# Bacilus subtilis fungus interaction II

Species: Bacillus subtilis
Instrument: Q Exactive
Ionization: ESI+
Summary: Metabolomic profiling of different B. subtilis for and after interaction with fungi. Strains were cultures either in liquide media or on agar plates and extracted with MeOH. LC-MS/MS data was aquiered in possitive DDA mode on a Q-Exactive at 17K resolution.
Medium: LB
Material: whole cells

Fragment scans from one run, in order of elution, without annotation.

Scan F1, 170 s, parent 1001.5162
[(86.0968, 4%) (114.9989, 4%) (119.9284, 3%) (120.0810, 30%) (127.0866, 8%) (136.0759, 42%) (148.0786, 3%) (155.0819, 98%) (183.1496, 100%) (204.1393, 5%) (217.1340, 19%) (230.1142, 51%) (233.1278, 30%) (240.1703, 11%) (245.1294, 9%) (252.1347, 38%) (261.1236, 18%) (301.1919, 6%) (337.2232, 77%) (342.1876, 4%) (365.2184, 26%) (505.2475, 5%) (594.3231, 32%) (690.7505, 5%) (772.4017, 6%) (807.7040, 4%) (1001.5208, 53%)]

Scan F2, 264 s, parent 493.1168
[(151.0365, 3%) (153.8690, 4%) (166.9630, 19%) (184.9734, 4%) (192.9785, 66%) (210.9891, 21%) (349.1414, 32%) (363.1913, 3%) (493.1143, 100%)]

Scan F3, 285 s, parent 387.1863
[(83.0495, 8%) (101.0597, 4%) (103.0545, 2%) (105.0701, 100%) (175.0159, 40%) (227.0470, 3%) (231.0792, 7%) (275.0684, 10%) (331.1310, 78%) (387.1917, 11%)]

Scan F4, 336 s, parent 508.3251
[(81.0702, 15%) (117.0862, 13%) (151.0745, 73%) (152.0788, 25%) (169.0852, 24%) (170.0889, 19%) (178.1425, 14%) (179.0697, 29%) (180.0732, 16%) (197.0811, 100%) (198.0839, 27%) (205.1338, 16%) (206.1180, 17%) (215.0905, 15%) (223.1439, 74%) (224.1465, 67%) (240.1213, 14%) (241.2296, 13%) (314.1948, 18%) (335.2662, 20%) (336.2706, 66%) (340.9003, 15%) (354.2079, 19%) (396.2941, 29%) (426.3163, 58%) (448.2744, 98%)]

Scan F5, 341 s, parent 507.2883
[(85.0284, 5%) (133.0649, 4%) (179.0707, 15%) (183.0662, 9%) (189.7765, 4%) (197.0810, 35%) (223.1444, 5%) (330.0049, 4%) (335.2688, 4%) (447.2722, 22%) (467.5060, 5%) (507.2951, 100%)]

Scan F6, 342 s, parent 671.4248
[(133.9397, 2%) (171.0657, 4%) (244.2046, 2%) (256.2053, 4%) (256.7600, 2%) (261.1363, 12%) (288.1961, 4%) (297.1972, 5%) (299.2122, 12%) (315.2070, 12%) (325.1941, 3%) (332.1829, 28%) (334.1989, 3%) (343.2025, 48%) (361.2101, 55%) (379.2236, 12%) (388.2474, 15%) (417.2759, 10%) (421.2558, 33%) (435.2847, 5%) (447.3468, 3%) (499.2823, 5%) (671.4275, 100%)]

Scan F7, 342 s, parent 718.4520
[(129.8934, 1%) (195.0031, 13%) (216.1339, 1%) (242.1522, 1%) (244.1691, 1%) (260.1643, 4%) (270.1472, 1%) (288.1595, 3%) (316.1537, 1%) (374.1603, 6%) (434.1794, 2%) (442.2964, 1%) (486.2836, 12%) (546.3004, 12%) (598.4114, 7%) (606.3262, 2%) (658.4310, 20%) (718.4507, 100%)]

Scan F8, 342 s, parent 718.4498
[(94.9315, 1%) (150.8640, 1%) (195.0033, 18%) (242.1539, 2%) (243.1409, 2%) (260.1657, 3%) (288.1597, 2%) (342.2176, 2%) (352.1748, 2%) (370.2135, 2%) (374.1555, 9%) (388.2229, 3%) (399.1472, 1%) (406.2182, 2%) (434.1787, 5%) (444.2842, 2%) (460.6705, 1%) (475.0426, 2%) (486.2832, 15%) (546.3013, 17%) (598.4081, 12%) (606.3221, 3%) (658.4293, 24%) (718.4506, 100%)]

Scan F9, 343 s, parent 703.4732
[(141.0083, 3%) (174.0402, 4%) (195.0030, 59%) (205.1224, 4%) (249.1597, 4%) (260.1289, 4%) (264.9282, 4%) (275.0602, 4%) (277.1545, 21%) (295.1637, 6%) (335.2193, 8%) (337.1744, 22%) (357.1746, 4%) (449.3015, 8%) (531.3034, 8%) (583.4056, 6%) (621.4413, 5%) (643.4286, 100%)]

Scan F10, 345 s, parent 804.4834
[(95.9752, 1%) (103.0540, 1%) (160.8710, 1%) (268.1675, 4%) (286.1802, 3%) (287.1610, 1%) (296.1640, 6%) (314.1736, 11%) (332.1844, 8%) (342.1678, 2%) (360.1818, 5%) (378.1931, 3%) (525.1779, 1%) (572.3184, 2%) (684.4492, 2%) (744.4669, 12%) (804.4877, 100%)]

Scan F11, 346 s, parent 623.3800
[(89.8730, 1%) (91.9032, 1%) (101.0976, 1%) (119.1338, 1%) (121.8443, 1%) (161.8122, 2%) (193.0864, 12%) (195.1020, 2%) (211.0966, 9%) (221.0819, 11%) (239.0915, 65%) (251.1395, 3%) (257.1023, 12%) (279.1340, 11%) (297.1455, 4%) (313.1638, 3%) (391.2601, 19%) (409.2715, 9%) (502.1282, 2%) (521.3959, 11%) (539.4062, 2%) (563.3599, 4%) (623.3765, 100%)]

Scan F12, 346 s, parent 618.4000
[(151.0728, 3%) (153.0527, 1%) (164.1078, 2%) (171.0647, 1%) (208.1337, 13%) (220.1351, 1%) (237.1100, 20%) (238.9462, 1%) (250.1441, 21%) (266.1466, 1%) (279.1568, 5%) (293.1720, 15%) (294.1338, 25%) (306.2049, 5%) (312.1424, 10%) (322.2121, 1%) (331.1645, 1%) (335.2185, 15%) (350.1953, 2%) (361.2356, 5%) (365.1953, 9%) (421.2565, 13%) (446.2553, 2%) (477.3132, 1%) (539.8076, 1%) (558.3930, 9%) (562.4352, 2%) (618.3993, 100%)]

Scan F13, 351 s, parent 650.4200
[(205.0862, 9%) (206.0893, 3%) (210.0765, 2%) (223.0967, 30%) (224.1002, 15%) (270.0964, 2%) (284.1208, 2%) (284.1490, 11%) (286.1386, 2%) (289.2184, 2%) (304.1504, 2%) (326.1611, 2%) (341.7987, 1%) (396.2740, 3%) (405.3001, 2%) (456.2937, 3%) (478.2770, 6%) (508.4011, 2%) (509.4564, 2%) (568.4193, 10%) (590.4045, 43%) (650.4119, 100%)]

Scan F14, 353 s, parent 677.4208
[(76.0639, 1%) (130.1198, 1%) (205.0371, 1%) (205.0863, 1%) (233.0810, 1%) (251.0910, 1%) (261.0763, 1%) (279.0870, 5%) (297.0964, 4%) (378.3792, 1%) (393.1549, 2%) (505.2779, 14%) (533.6952, 1%) (547.5318, 1%) (565.2992, 2%) (617.4034, 24%) (638.8328, 1%) (677.4245, 100%)]

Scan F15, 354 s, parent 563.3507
[(82.0373, 1%) (107.0858, 1%) (109.0653, 1%) (133.0651, 4%) (135.0808, 4%) (151.0755, 10%) (161.0601, 4%) (169.0861, 2%) (179.0704, 21%) (197.0810, 45%) (239.0916, 19%) (257.1031, 3%) (279.0848, 5%) (391.2112, 8%) (443.3133, 1%) (451.2308, 8%) (471.7912, 1%) (503.3344, 40%) (521.3999, 1%) (563.3464, 100%)]

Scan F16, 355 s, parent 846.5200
[(314.1736, 11%) (315.1704, 7%) (342.1720, 12%) (370.1646, 8%) (388.1830, 7%) (500.5553, 10%) (638.2661, 8%) (786.5194, 25%) (823.2838, 9%) (846.5143, 100%)]

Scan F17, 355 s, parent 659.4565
[(139.1230, 11%) (201.1277, 3%) (223.1446, 35%) (228.1391, 4%) (229.1426, 4%) (241.1548, 6%) (246.1496, 4%) (252.1236, 3%) (269.1497, 52%) (274.1442, 3%) (292.1540, 7%) (293.1571, 5%) (331.1997, 4%) (333.1419, 8%) (334.1267, 4%) (335.1988, 3%) (335.2694, 11%) (353.2073, 18%) (357.2531, 4%) (381.2758, 16%) (417.2737, 4%) (443.3251, 10%) (465.3330, 12%) (487.3178, 11%) (547.3318, 4%) (577.4573, 12%) (599.4401, 51%) (659.4542, 100%)]

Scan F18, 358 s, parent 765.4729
[(167.0706, 3%) (173.0972, 3%) (191.1071, 3%) (201.0921, 3%) (203.1069, 3%) (219.1019, 24%) (221.1187, 4%) (221.9193, 2%) (222.9386, 3%) (237.1124, 14%) (239.7575, 3%) (247.0968, 33%) (265.1069, 58%) (283.1179, 50%) (343.1419, 4%) (391.9405, 3%) (521.3962, 56%) (705.4565, 10%) (765.4767, 100%)]

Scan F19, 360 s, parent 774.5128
[(131.0489, 3%) (214.1593, 2%) (215.1434, 2%) (233.1543, 2%) (242.1541, 14%) (243.1381, 4%) (244.1701, 3%) (260.1645, 15%) (261.1487, 4%) (270.1487, 16%) (272.1645, 2%) (288.1593, 18%) (298.1437, 3%) (306.1698, 9%) (316.1549, 8%) (334.1653, 16%) (352.1760, 5%) (430.2204, 5%) (486.2828, 3%) (490.2457, 3%) (519.2951, 3%) (542.3461, 7%) (602.3680, 8%) (654.4723, 5%) (658.4266, 2%) (662.3901, 2%) (714.4919, 17%) (774.5134, 100%)]

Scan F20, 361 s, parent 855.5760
[(248.1287, 5%) (314.1756, 7%) (332.1865, 8%) (341.2231, 5%) (346.7648, 6%) (348.9926, 5%) (359.2341, 6%) (369.2167, 7%) (378.1922, 10%) (387.2280, 7%) (415.2244, 24%) (421.2562, 11%) (433.2336, 18%) (516.3301, 12%) (550.5858, 5%) (565.6658, 5%) (572.3929, 7%) (691.4440, 7%) (770.8137, 6%) (795.5495, 6%) (855.5690, 100%)]

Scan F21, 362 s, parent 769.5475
[(105.0549, 4%) (182.8221, 2%) (187.0756, 2%) (242.1541, 5%) (243.1387, 11%) (260.1645, 9%) (270.1486, 16%) (288.1608, 19%) (306.1705, 18%) (316.1550, 15%) (316.1899, 3%) (317.2231, 10%) (334.1647, 79%) (352.1761, 78%) (389.2076, 4%) (408.2393, 27%) (421.2565, 25%) (430.0689, 3%) (430.2917, 18%) (468.1569, 3%) (597.3773, 3%) (605.4021, 16%) (709.5126, 5%) (769.5362, 100%)]

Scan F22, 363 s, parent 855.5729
[(100.9983, 4%) (105.0552, 6%) (131.1421, 5%) (257.7618, 5%) (293.1717, 6%) (314.1741, 6%) (314.2100, 7%) (316.2287, 6%) (323.2119, 7%) (341.2236, 27%) (342.2061, 5%) (369.2179, 31%) (387.2278, 28%) (415.2225, 41%) (421.2561, 31%) (433.2343, 21%) (477.3201, 21%) (516.3304, 28%) (691.4385, 10%) (855.5707, 100%)]

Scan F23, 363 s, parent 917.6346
[(138.0145, 4%) (259.0976, 6%) (285.1202, 4%) (287.0921, 8%) (305.1003, 14%) (333.0970, 7%) (349.7672, 5%) (351.1062, 13%) (362.3270, 4%) (745.4869, 7%) (805.5129, 5%) (857.6114, 18%) (917.6331, 100%)]

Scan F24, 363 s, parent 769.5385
[(105.0548, 4%) (129.9141, 3%) (132.9801, 3%) (159.1701, 2%) (170.0014, 3%) (224.0796, 3%) (225.8862, 2%) (242.1546, 3%) (260.1636, 3%) (270.1503, 3%) (279.0237, 3%) (309.1287, 3%) (317.2222, 27%) (318.1659, 4%) (334.1646, 10%) (343.2022, 4%) (352.1752, 18%) (361.2373, 11%) (389.2067, 6%) (421.2567, 57%) (430.2921, 51%) (477.3180, 21%) (486.3536, 7%) (597.3863, 6%) (605.4029, 11%) (625.4491, 3%) (690.9828, 3%) (769.5374, 100%)]

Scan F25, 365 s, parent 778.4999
[(94.0247, 5%) (188.8921, 5%) (208.0985, 9%) (226.1075, 5%) (231.1025, 11%) (254.1025, 11%) (259.0975, 18%) (260.1003, 7%) (277.1073, 18%) (278.1099, 9%) (295.1176, 32%) (296.1210, 11%) (358.0282, 5%) (366.2249, 6%) (718.4818, 17%) (778.4985, 100%)]

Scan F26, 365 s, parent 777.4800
[(79.1103, 5%) (79.8728, 4%) (203.1059, 6%) (215.1078, 6%) (231.1025, 28%) (241.0887, 6%) (249.1126, 10%) (259.0969, 44%) (269.0311, 5%) (277.1079, 53%) (279.8871, 5%) (295.1172, 100%) (507.1405, 5%) (525.3642, 6%) (585.0801, 6%) (717.4548, 7%) (777.4776, 76%)]

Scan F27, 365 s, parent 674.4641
[(95.0951, 5%) (237.1091, 9%) (250.1445, 14%) (293.1723, 11%) (335.2217, 6%) (346.8026, 6%) (391.2823, 8%) (418.8414, 7%) (421.2564, 9%) (674.4609, 100%)]

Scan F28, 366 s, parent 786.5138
[(173.0605, 2%) (199.0751, 2%) (216.1000, 2%) (226.1601, 3%) (227.1437, 4%) (245.1535, 2%) (254.1545, 14%) (255.1371, 5%) (256.1694, 2%) (272.1648, 7%) (273.1484, 6%) (282.1490, 16%) (284.1650, 1%) (300.1592, 23%) (301.1434, 2%) (310.1436, 3%) (318.1703, 10%) (328.1547, 7%) (346.1659, 18%) (364.1758, 8%) (442.2206, 5%) (502.2383, 2%) (554.3439, 7%) (614.3654, 6%) (666.4744, 4%) (674.3934, 1%) (726.4928, 14%) (786.5143, 100%)]

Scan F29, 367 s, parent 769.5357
[(115.1364, 3%) (124.1555, 3%) (171.0654, 4%) (194.1189, 4%) (230.0916, 3%) (276.1214, 3%) (290.0188, 2%) (303.2065, 29%) (317.1879, 6%) (317.2222, 44%) (343.2015, 4%) (345.2181, 65%) (366.1348, 3%) (388.2468, 86%) (389.2080, 27%) (417.2906, 4%) (421.2574, 29%) (445.2699, 4%) (477.3172, 12%) (535.7935, 3%) (545.3826, 4%) (597.3951, 6%) (709.5090, 3%) (769.5361, 100%)]

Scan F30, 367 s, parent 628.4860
[(133.0650, 6%) (161.0603, 14%) (179.0709, 14%) (189.0550, 9%) (192.0662, 4%) (197.0818, 3%) (207.0658, 25%) (225.0764, 100%) (243.0853, 2%) (258.1476, 3%) (263.1259, 3%) (276.1598, 19%) (280.1547, 3%) (281.1375, 16%) (299.1479, 11%) (304.1540, 14%) (322.1653, 74%) (322.2006, 4%) (411.2743, 7%) (434.2926, 13%) (568.3936, 3%) (604.7427, 2%)]

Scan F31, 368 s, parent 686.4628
[(76.9040, 2%) (91.9319, 2%) (120.9665, 7%) (144.1541, 2%) (164.0083, 11%) (214.1227, 2%) (229.8859, 2%) (232.1325, 3%) (242.1182, 2%) (260.1279, 2%) (288.1234, 4%) (306.1330, 7%) (329.9549, 2%) (402.1900, 3%) (431.2424, 2%) (487.3039, 3%) (514.3160, 11%) (626.4420, 22%) (683.0110, 2%) (686.4598, 100%)]

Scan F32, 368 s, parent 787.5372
[(193.1345, 3%) (214.1240, 2%) (232.1317, 2%) (259.1445, 6%) (260.1287, 2%) (277.1553, 12%) (278.1389, 2%) (282.1497, 3%) (300.1588, 2%) (301.1644, 2%) (305.1492, 14%) (306.1342, 2%) (306.2048, 2%) (323.1600, 3%) (346.1661, 6%) (347.1700, 3%) (351.2296, 2%) (355.2008, 2%) (361.2141, 6%) (379.2256, 2%) (417.2761, 2%) (545.3563, 2%) (593.4183, 3%) (615.3935, 6%) (675.4203, 3%) (705.5418, 10%) (727.5228, 36%) (787.5399, 100%)]

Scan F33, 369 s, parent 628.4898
[(113.0498, 6%) (179.0706, 9%) (207.0656, 28%) (225.0760, 100%) (271.0771, 6%) (276.1594, 8%) (281.1385, 24%) (285.0659, 6%) (299.1530, 6%) (322.1644, 51%) (337.1991, 6%) (351.1561, 8%) (394.3126, 6%) (435.6889, 6%) (475.0998, 6%) (477.6720, 6%) (508.2563, 7%)]

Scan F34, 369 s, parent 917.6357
[(79.9580, 1%) (89.9395, 1%) (179.0699, 2%) (213.0913, 6%) (215.1086, 2%) (241.0868, 7%) (243.1026, 3%) (259.0973, 11%) (261.1124, 7%) (266.8900, 2%) (269.0812, 6%) (271.0970, 2%) (277.1077, 3%) (287.0919, 11%) (289.1082, 2%) (305.1034, 9%) (307.1181, 2%) (315.0850, 3%) (333.0966, 11%) (351.1082, 13%) (445.2593, 3%) (526.6544, 2%) (745.4914, 6%) (805.5154, 5%) (857.6147, 15%) (917.6347, 100%)]

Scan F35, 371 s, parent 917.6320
[(213.0916, 3%) (241.0868, 6%) (243.1026, 3%) (245.0835, 2%) (259.0967, 11%) (261.1124, 9%) (269.0818, 6%) (271.0954, 2%) (287.0917, 20%) (289.1076, 3%) (305.1023, 13%) (315.0882, 3%) (333.0971, 13%) (343.3011, 1%) (351.1072, 17%) (445.2564, 3%) (507.8274, 2%) (745.4874, 8%) (801.5488, 2%) (805.5147, 2%) (857.6166, 19%) (917.6334, 100%)]

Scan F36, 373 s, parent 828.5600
[(105.9586, 4%) (374.3344, 4%) (544.2865, 14%) (656.4121, 26%) (768.5386, 17%) (828.5612, 100%)]

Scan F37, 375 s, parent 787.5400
[(135.0847, 2%) (203.1514, 2%) (277.1535, 8%) (305.1493, 20%) (323.1585, 3%) (545.3631, 3%) (727.5276, 27%) (787.5458, 100%)]

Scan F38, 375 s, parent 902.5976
[(141.8375, 2%) (205.0865, 2%) (268.1703, 10%) (278.1528, 4%) (280.1686, 2%) (296.1650, 16%) (314.1742, 15%) (324.1614, 11%) (332.1878, 3%) (342.1711, 16%) (352.1588, 2%) (360.1826, 4%) (370.1656, 14%) (388.1771, 11%) (406.1889, 11%) (421.2578, 2%) (614.3668, 3%) (670.4329, 9%) (726.4905, 4%) (730.4513, 3%) (782.5514, 4%) (842.5757, 15%) (902.5970, 100%)]

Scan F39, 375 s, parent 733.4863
[(149.9076, 1%) (195.0034, 2%) (242.9182, 1%) (279.0847, 2%) (297.0978, 2%) (363.9062, 1%) (388.3669, 2%) (431.2067, 1%) (449.2158, 7%) (561.3433, 15%) (621.3629, 8%) (673.4653, 27%) (733.4864, 100%)]

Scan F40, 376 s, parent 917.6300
[(170.1426, 3%) (179.9662, 3%) (213.0909, 4%) (241.0862, 13%) (243.1012, 3%) (245.0808, 6%) (258.8132, 3%) (259.0965, 19%) (261.1122, 4%) (269.0820, 5%) (277.1060, 3%) (287.0917, 17%) (305.1012, 17%) (309.9388, 3%) (315.0865, 4%) (325.1787, 2%) (333.0971, 24%) (351.1053, 17%) (418.7613, 3%) (475.6932, 3%) (490.7644, 3%) (631.3271, 3%) (633.3668, 3%) (683.1422, 3%) (745.4836, 5%) (769.8768, 3%) (857.6096, 16%) (917.6347, 100%)]

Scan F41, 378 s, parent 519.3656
[(94.9415, 3%) (166.0564, 3%) (407.2392, 14%) (519.3682, 100%)]

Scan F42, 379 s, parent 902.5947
[(84.9489, 5%) (166.9719, 5%) (314.1722, 7%) (314.8041, 5%) (342.1700, 7%) (346.1654, 10%) (364.1772, 11%) (406.1886, 7%) (488.8877, 6%) (643.3298, 6%) (661.9112, 8%) (842.5773, 10%) (902.5976, 100%)]

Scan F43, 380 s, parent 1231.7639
[(203.1432, 14%) (219.1748, 100%) (259.1695, 4%) (301.1779, 11%) (355.2251, 2%) (369.2036, 13%) (413.2301, 8%) (427.2471, 3%) (631.3976, 7%) (703.4202, 4%) (719.4198, 2%) (993.5953, 2%) (1089.6140, 3%) (1117.6116, 3%) (1118.6206, 7%) (1119.6367, 3%) (1129.6874, 10%) (1156.6666, 9%) (1157.6931, 56%) (1158.7032, 4%) (1175.7009, 3%) (1198.7742, 14%) (1231.7710, 13%)]

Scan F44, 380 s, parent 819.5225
[(185.0962, 4%) (199.0756, 4%) (213.0916, 19%) (215.1071, 4%) (217.0868, 3%) (231.1016, 13%) (233.1174, 3%) (235.0966, 3%) (241.0861, 14%) (243.1018, 4%) (245.0816, 3%) (249.1128, 4%) (259.0965, 31%) (261.1123, 3%) (263.0915, 4%) (269.0812, 3%) (277.1068, 16%) (281.1022, 4%) (287.0912, 19%) (295.1169, 5%) (305.1018, 18%) (323.1126, 28%) (475.2294, 3%) (587.3545, 5%) (647.3780, 4%) (699.4820, 5%) (759.5008, 14%) (819.5228, 100%)]

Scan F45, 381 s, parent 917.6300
[(199.0750, 4%) (201.0900, 2%) (231.1017, 3%) (241.0863, 13%) (243.1023, 2%) (245.0812, 5%) (248.8357, 2%) (259.0974, 14%) (269.0818, 8%) (277.1082, 3%) (286.1805, 8%) (287.0913, 16%) (296.1631, 3%) (305.1023, 13%) (314.1738, 11%) (315.1783, 4%) (323.1117, 3%) (332.1851, 5%) (333.0971, 13%) (333.1878, 2%) (351.1098, 15%) (360.1816, 3%) (450.3036, 3%) (483.3555, 2%) (559.5648, 2%) (741.1693, 3%) (857.5996, 12%) (917.6271, 100%)]

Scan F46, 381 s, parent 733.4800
[(159.0809, 1%) (161.0960, 4%) (177.0909, 1%) (187.0755, 3%) (189.0911, 9%) (191.0702, 1%) (193.0854, 1%) (205.0865, 6%) (207.1019, 10%) (215.0710, 2%) (217.0856, 4%) (219.0659, 1%) (233.0812, 5%) (235.0965, 15%) (237.0762, 4%) (251.0927, 4%) (255.0846, 1%) (261.0760, 4%) (279.0860, 13%) (297.0959, 7%) (393.1540, 1%) (449.2117, 4%) (509.2369, 2%) (561.3408, 7%) (617.4037, 2%) (621.3626, 9%) (673.4669, 10%) (733.4868, 100%)]

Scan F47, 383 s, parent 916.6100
[(91.9245, 2%) (240.1758, 2%) (268.1705, 7%) (286.1808, 4%) (296.1645, 7%) (314.1753, 18%) (332.1861, 8%) (342.1719, 8%) (360.1812, 7%) (378.1931, 11%) (512.2945, 2%) (684.4416, 2%) (744.4654, 3%) (783.7385, 2%) (796.5728, 2%) (856.5959, 10%) (880.7733, 2%) (916.6145, 100%)]

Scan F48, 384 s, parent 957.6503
[(75.9298, 2%) (85.0285, 9%) (97.0285, 4%) (405.1388, 5%) (405.9810, 3%) (484.1661, 3%) (498.1618, 3%) (504.7574, 3%) (569.5010, 3%) (645.3436, 32%) (646.7745, 3%) (715.4249, 13%) (957.6500, 100%)]

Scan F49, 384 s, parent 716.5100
[(103.8579, 6%) (155.0061, 5%) (279.1555, 25%) (335.2188, 32%) (716.5141, 100%)]

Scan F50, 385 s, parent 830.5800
[(139.0359, 1%) (202.1593, 1%) (242.1549, 6%) (243.1387, 2%) (260.1650, 18%) (261.1490, 2%) (270.1483, 9%) (288.1594, 21%) (290.1766, 2%) (306.1700, 14%) (316.1563, 6%) (334.1646, 19%) (342.1282, 1%) (352.1770, 3%) (374.1595, 3%) (400.2496, 4%) (486.2836, 3%) (546.3068, 7%) (575.3530, 2%) (658.4313, 12%) (689.2027, 1%) (718.4484, 2%) (770.5532, 19%) (830.5765, 100%)]

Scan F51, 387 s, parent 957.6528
[(85.0286, 4%) (116.9490, 2%) (190.9952, 3%) (197.7859, 3%) (297.2899, 3%) (405.1371, 5%) (410.4162, 2%) (475.3414, 4%) (645.3456, 16%) (715.4246, 4%) (771.0921, 3%) (889.5746, 13%) (957.6485, 100%)]
